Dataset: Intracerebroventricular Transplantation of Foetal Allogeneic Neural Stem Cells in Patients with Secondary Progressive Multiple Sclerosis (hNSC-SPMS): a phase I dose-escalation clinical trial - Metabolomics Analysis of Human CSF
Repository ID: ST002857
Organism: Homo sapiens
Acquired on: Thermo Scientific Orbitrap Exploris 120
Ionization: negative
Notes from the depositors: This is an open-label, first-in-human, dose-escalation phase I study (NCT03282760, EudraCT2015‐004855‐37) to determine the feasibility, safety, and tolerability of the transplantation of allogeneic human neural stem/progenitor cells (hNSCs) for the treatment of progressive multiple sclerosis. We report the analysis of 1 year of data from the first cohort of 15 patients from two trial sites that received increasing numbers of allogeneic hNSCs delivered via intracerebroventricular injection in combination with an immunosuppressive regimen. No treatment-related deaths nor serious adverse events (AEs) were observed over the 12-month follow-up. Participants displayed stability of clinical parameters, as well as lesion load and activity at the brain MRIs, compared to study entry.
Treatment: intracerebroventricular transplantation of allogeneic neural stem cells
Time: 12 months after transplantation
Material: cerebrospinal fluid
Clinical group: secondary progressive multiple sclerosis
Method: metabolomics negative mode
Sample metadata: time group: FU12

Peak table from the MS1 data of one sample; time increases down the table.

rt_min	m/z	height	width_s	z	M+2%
0.06	93.0207	7.0e4	3	-	-
0.08	172.9942	1.2e5	6	-	-
0.15	116.9725	1.1e5	4	-	-
0.23	124.0404	7.7e4	8	-	-
0.25	93.0207	9.0e4	24	-	-
0.26	115.0401	1.1e5	9	-	-
0.30	114.9341	1.0e5	9	-	-
0.30	172.9942	1.0e5	20	-	-
0.32	155.0018	1.0e5	17	-	-
0.37	121.0295	6.4e4	2	-	-
0.39	114.9341	9.8e4	11	-	-
0.41	116.9725	1.1e5	7	-	-
0.41	203.0230	9.3e4	12	-	-
0.42	115.0401	1.0e5	4	-	-
0.45	91.0221	9.9e4	6	-	-
0.47	116.9725	1.0e5	6	-	-
0.49	99.0064	1.3e5	8	-	-
0.55	325.0654	2.0e5	2	1	-
0.56	216.8538	2.6e5	1	-	-
0.56	87.0088	1.9e5	16	-	-
0.56	302.0519	8.7e4	5	-	-
0.56	432.1260	8.4e4	4	-	-
0.56	285.0728	8.2e5	5	-	-
0.56	98.9559	3.0e5	1	-	-
0.56	403.0087	2.5e5	1	1	-
0.56	215.5594	1.2e5	4	2	-
0.56	294.9934	1.1e5	3	-	-
0.56	91.0220	1.0e5	2	-	-
0.56	260.0776	2.6e5	5	-	-
0.56	182.9602	8.7e4	2	-	-
0.56	272.9344	8.0e4	2	-	-
0.56	309.9580	6.6e4	2	-	-
0.57	401.0508	4.6e5	3	-	-
0.57	293.9429	2.4e5	3	-	-
0.57	185.9550	1.6e5	2	-	-
0.57	140.9649	1.3e5	2	-	-
0.57	405.0286	9.9e4	3	-	-
0.57	124.0404	9.7e4	22	-	-
0.57	291.9447	9.5e4	2	-	-
0.57	439.9638	7.7e4	2	1	-
0.57	271.0572	6.4e4	4	-	-
0.57	290.9451	9.1e5	2	-	-
0.57	98.9559	5.5e5	1	-	-
0.57	213.0016	2.5e5	2	-	-
0.57	461.1461	8.1e4	2	-	-
0.57	258.9945	7.0e4	4	-	-
0.57	316.9223	6.5e4	2	-	-
0.58	435.0451	4.3e5	4	-	-
0.58	273.0103	3.4e5	2	-	-
0.58	310.9534	3.3e5	2	-	-
0.58	274.9722	2.4e5	3	-	-
0.58	203.9474	2.4e5	3	-	-
0.58	160.9390	1.3e5	2	-	-
0.58	126.9051	1.0e5	6	-	-
0.58	91.0220	1.0e5	1	-	-
0.58	174.9546	8.2e4	2	-	-
0.58	256.9395	7.4e4	2	-	-
0.58	390.9131	6.8e4	2	-	-
0.58	630.9940	6.5e4	2	-	-
0.58	160.9553	6.5e4	2	-	-
0.58	292.9449	1.4e6	3	1	43
0.58	184.9548	1.2e6	2	1	4
0.58	247.9372	5.6e5	2	-	-
0.58	196.8853	5.2e5	2	-	-
0.58	328.9426	3.6e5	2	1	41
0.58	203.0822	3.2e5	1	-	-
0.58	240.8958	2.4e5	2	-	-
0.58	250.9325	2.3e5	2	-	-
0.58	314.9270	1.7e5	2	-	-
0.58	404.9287	1.2e5	2	-	-
0.58	345.9044	1.2e5	3	1	39
0.58	464.8563	1.1e5	2	-	-
0.58	242.8913	1.0e5	2	-	-
0.58	551.0302	1.0e5	2	-	-
0.58	88.9543	9.9e4	2	-	-
0.58	368.8841	9.8e4	2	-	-
0.58	118.9421	9.6e4	2	-	-
0.58	130.9649	8.3e4	2	-	-
0.58	498.8780	8.2e4	1	-	-
0.58	121.0295	8.1e4	6	-	-
0.58	312.9533	7.8e4	3	-	-
0.58	248.4389	7.0e4	2	-	-
0.58	247.4382	6.7e4	1	-	-
0.58	402.0542	6.6e4	3	-	-
0.58	100.9336	6.5e4	2	-	-
0.59	288.9875	1.3e6	3	1	3
0.59	307.9585	9.5e5	3	1	18
0.59	438.9665	8.6e5	2	1	33
0.59	494.8862	3.0e5	2	1	77
0.59	158.9598	1.4e5	2	-	-
0.59	168.9993	1.4e5	3	-	-
0.59	460.9484	1.3e5	2	-	-
0.59	254.9493	1.3e5	3	-	-
0.59	420.9939	1.2e5	4	-	-
0.59	115.0401	1.2e5	8	-	-
0.59	206.9427	1.1e5	2	-	-
0.59	168.9111	9.3e4	2	-	-
0.59	240.9337	8.7e4	2	-	-
0.59	249.9349	8.0e4	2	-	-
0.59	594.8487	7.0e4	2	-	-
0.59	362.8802	6.9e4	2	-	-
0.59	442.8743	3.8e5	2	-	-
0.59	310.9692	3.3e5	3	-	-
0.59	536.9340	2.9e5	2	-	-
0.59	366.8886	2.2e5	3	-	-
0.59	326.9342	2.0e5	3	-	-
0.59	406.9924	1.8e5	2	-	-
0.59	444.8697	1.8e5	2	-	-
0.59	116.9492	1.6e5	3	-	-
0.59	304.9409	1.5e5	3	-	-
0.59	425.0030	1.3e5	3	-	-
0.59	424.9016	1.0e5	2	-	-
0.59	538.9292	9.7e4	2	-	-
0.59	348.8995	8.7e4	2	-	-
0.59	296.9380	8.5e4	2	-	-
0.59	118.9446	8.4e4	2	-	-
0.59	162.9345	7.8e4	2	-	-
0.59	558.9158	7.2e4	2	-	-
0.60	254.9817	3.5e5	4	1	-
0.60	91.0221	1.1e5	1	-	-
0.60	86.0248	1.0e5	21	-	-
0.60	592.8535	9.5e4	2	-	-
0.60	376.0952	6.5e4	4	-	-
0.60	136.8917	1.3e6	2	-	-
0.60	98.9559	7.4e5	3	-	-
0.60	135.8948	4.3e5	2	-	-
0.60	248.9784	2.9e5	1	-	-
0.60	304.8981	1.9e5	1	-	-
0.60	196.9232	1.8e5	3	-	-
0.60	132.9002	1.7e5	2	-	-
0.60	279.9371	1.5e5	3	-	-
0.60	98.9644	1.4e5	4	-	-
0.60	348.8145	1.4e5	2	-	-
0.60	112.9373	8.7e4	2	-	-
0.60	350.8100	7.3e4	2	-	-
0.60	178.9051	7.6e5	4	-	-
0.60	188.8565	7.5e5	2	-	-
0.60	237.0074	4.3e5	5	-	-
0.60	264.9433	3.7e5	3	-	-
0.60	264.9055	3.3e5	4	-	-
0.60	192.8489	1.6e5	2	-	-
0.60	286.8238	1.5e5	1	-	-
0.60	192.9585	1.1e5	1	-	-
0.60	159.0299	7.3e4	2	-	-
0.60	218.9053	6.5e4	2	-	-
0.60	356.8397	6.5e4	1	-	-
0.61	161.0456	8.7e5	5	1	-
0.61	481.6595	2.2e5	5	2	-
0.61	78.9591	1.8e5	4	-	-
0.61	154.9986	1.8e5	3	-	-
0.61	217.0162	1.5e5	2	-	-
0.61	242.0670	1.4e5	2	-	-
0.61	599.1940	1.3e5	2	-	-
0.61	189.8543	1.3e5	1	-	-
0.61	286.0762	1.2e5	5	-	-
0.61	188.0564	1.1e5	3	-	-
0.61	170.9113	8.6e4	1	-	-
0.61	207.0145	8.1e4	1	-	-
0.61	140.9665	7.5e4	3	-	-
0.61	158.9391	6.9e4	2	-	-
0.61	216.9094	5.2e5	4	-	-
0.61	206.8604	4.5e5	2	-	-
0.61	154.9188	4.4e5	3	-	-
0.61	174.0409	4.1e5	3	-	-
0.61	145.0143	2.7e5	3	-	-
0.61	210.0286	2.7e5	5	-	-
0.61	248.0235	2.5e5	3	-	-
0.61	180.9003	2.4e5	2	-	-
0.61	208.8574	2.4e5	3	-	-
0.61	170.8837	2.4e5	2	-	-
0.61	156.9158	2.2e5	2	-	-
0.61	294.7088	1.6e5	2	-	-
0.61	137.8919	1.6e5	3	-	-
0.61	266.9016	1.5e5	3	-	-
0.61	293.0450	1.3e5	5	-	-
0.61	204.0336	1.3e5	3	-	-
0.61	154.9062	1.1e5	3	-	-
0.62	286.9088	7.7e5	3	-	-
0.62	202.0722	5.5e5	3	-	-
0.62	124.9914	4.2e5	3	-	-
0.62	132.9368	4.1e5	2	-	-
0.62	133.0143	3.9e5	3	-	-
0.62	209.0302	3.8e5	3	-	-
0.62	179.9030	2.0e5	2	-	-
0.62	259.0225	2.0e5	4	-	-
0.62	268.8511	1.7e5	2	-	-
0.62	303.9432	1.1e5	3	-	-
0.62	230.0671	1.1e5	3	-	-
0.62	296.7053	7.9e4	2	-	-
0.62	450.7587	6.5e4	1	-	-
0.62	499.0896	3.4e5	4	-	-
0.62	130.9986	3.0e5	3	-	-
0.62	197.8079	2.9e5	3	-	-
0.62	189.0041	2.8e5	2	-	-
0.62	88.9880	2.4e5	2	-	-
0.62	195.8109	2.4e5	3	-	-
0.62	242.9912	2.1e5	2	-	-
0.62	117.0194	1.8e5	4	-	-
0.62	155.8657	1.5e5	3	-	-
0.62	182.8977	1.4e5	3	-	-
